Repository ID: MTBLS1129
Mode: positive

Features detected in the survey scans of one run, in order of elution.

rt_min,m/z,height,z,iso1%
4.13,802.982,7.1e4,-,-
4.13,856.253,7.0e4,-,-
4.13,685.395,6.8e4,-,-
4.13,124.080,6.7e4,-,-
4.13,516.817,6.2e4,-,-
4.13,571.011,6.0e4,3,123
4.13,844.272,6.0e4,-,-
4.13,846.996,5.9e4,-,-
4.13,856.001,5.9e4,-,-
4.13,415.254,5.4e4,-,-
4.13,580.694,5.3e4,-,-
4.13,560.513,5.2e4,-,-
4.13,561.841,5.0e4,3,157
4.13,770.450,4.4e4,-,-
4.13,476.625,3.8e4,-,-
4.13,861.758,1.1e5,-,-
4.13,872.764,1.0e5,-,-
4.13,680.817,9.6e4,-,-
4.13,846.510,9.5e4,2,65
4.13,576.689,9.2e4,-,-
4.13,691.818,8.9e4,-,-
4.13,861.501,8.8e4,-,-
4.13,569.349,8.7e4,3,69
4.13,700.628,8.5e4,-,-
4.13,693.229,8.3e4,-,-
4.13,870.038,7.5e4,-,-
4.13,590.866,7.4e4,-,-
4.13,694.219,6.9e4,-,-
4.13,857.500,6.6e4,-,-
4.13,697.220,6.4e4,-,-
4.13,580.035,5.7e4,-,-
4.13,329.542,5.6e4,-,-
4.13,681.794,5.5e4,-,-
4.13,323.866,5.4e4,-,-
4.13,574.678,5.4e4,-,-
4.13,576.038,4.7e4,-,-
4.14,572.021,1.1e5,-,-
4.14,494.303,1.1e5,-,-
4.14,582.187,9.9e4,-,-
4.14,706.227,9.8e4,-,-
